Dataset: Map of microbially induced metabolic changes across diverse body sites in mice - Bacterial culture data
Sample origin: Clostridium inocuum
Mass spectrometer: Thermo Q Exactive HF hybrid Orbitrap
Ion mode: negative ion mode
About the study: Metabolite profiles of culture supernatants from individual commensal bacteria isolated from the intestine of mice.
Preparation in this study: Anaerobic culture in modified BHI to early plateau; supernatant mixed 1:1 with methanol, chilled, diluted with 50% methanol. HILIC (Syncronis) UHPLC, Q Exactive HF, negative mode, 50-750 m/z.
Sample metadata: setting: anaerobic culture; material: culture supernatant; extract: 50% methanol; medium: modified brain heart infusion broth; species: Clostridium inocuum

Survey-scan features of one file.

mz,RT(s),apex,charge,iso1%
215.001,49,2.9e4,-,-
226.801,49,2.6e4,-,-
226.799,49,1.9e4,-,-
152.925,49,1.7e4,-,-
159.869,49,1.6e4,-,-
121.029,49,1.2e4,-,-
159.886,49,1.1e4,-,-
64.945,49,1.1e4,-,-
318.736,50,7.5e4,-,-
106.041,50,1.9e4,-,-
129.055,50,1.8e4,-,-
178.050,50,1.7e4,-,-
293.175,50,1.4e4,-,-
230.995,50,1.3e4,-,-
315.770,50,1.1e4,-,-
125.035,50,7.8e4,1,4
158.045,50,6.5e4,-,-
100.926,50,6.2e4,-,-
228.159,50,6.0e4,-,-
189.920,50,3.8e4,-,-
101.941,50,3.2e4,-,-
187.097,50,3.2e4,-,-
97.931,50,2.7e4,-,-
145.931,50,1.9e4,-,-
159.065,50,1.4e4,-,-
83.930,50,1.3e4,-,-
83.025,51,7.7e4,-,-
125.024,51,7.7e4,-,-
117.055,51,5.9e4,-,-
138.055,51,5.4e4,-,-
214.107,51,4.6e4,-,-
124.040,51,2.2e4,-,-
136.051,51,1.6e4,-,-
235.925,51,1.4e4,-,-
123.045,51,1.0e4,-,-
150.889,51,9.9e3,-,-
276.123,51,9.5e3,-,-
109.040,51,9.5e3,-,-
146.927,52,2.0e4,-,-
269.044,52,1.7e4,-,-
173.081,52,1.7e4,-,-
143.034,52,1.6e4,-,-
214.144,52,1.5e4,-,-
162.055,53,4.5e4,-,-
329.232,53,4.4e4,1,21
100.952,53,2.5e4,-,-
334.744,53,1.3e4,-,-
237.816,53,1.2e4,-,-
228.853,53,1.2e4,-,-
269.787,53,1.2e4,-,-
172.040,53,1.1e4,-,-
242.853,53,9.9e3,-,-
140.035,53,7.4e4,1,4
313.835,53,4.6e4,1,16
110.024,53,4.4e4,-,-
110.035,53,2.3e4,-,-
289.972,53,1.3e4,-,-
184.061,54,2.6e4,-,-
214.086,54,2.2e4,-,-
225.112,54,2.2e4,-,-
153.030,54,1.6e4,-,-
109.029,55,5.0e4,-,-
100.926,55,4.9e4,1,7
146.927,55,2.1e4,-,-
323.882,55,1.7e4,-,-
321.885,55,1.6e4,-,-
118.924,55,1.6e4,-,-
246.846,55,1.5e4,-,-
305.967,55,1.4e4,-,-
245.006,55,1.4e4,-,-
101.924,55,1.3e4,-,-
153.019,55,1.1e4,-,-
328.957,55,1.1e4,-,-
127.039,55,9.8e3,-,-
261.977,55,9.6e3,-,-
183.933,56,9.1e4,1,4
202.964,56,8.4e4,-,-
128.035,56,6.3e4,1,4
171.027,56,6.3e4,-,-
157.967,56,4.8e4,-,-
300.017,56,4.7e4,-,-
268.079,56,4.6e4,-,-
185.962,56,3.5e4,-,-
84.009,56,3.4e4,-,-
360.933,56,2.3e4,-,-
362.930,56,2.2e4,-,-
157.930,56,2.0e4,-,-
345.014,56,1.9e4,-,-
139.944,56,1.3e4,-,-
368.004,56,1.1e4,-,-
133.014,56,1.0e4,-,-
159.065,56,1.0e4,-,-
197.045,57,3.1e4,-,-
309.144,57,1.7e4,-,-
126.019,57,1.2e4,-,-
283.074,57,1.0e4,-,-
130.087,57,9.8e3,-,-
131.034,57,9.8e4,-,-
128.959,57,3.9e4,-,-
318.206,57,2.3e4,1,21
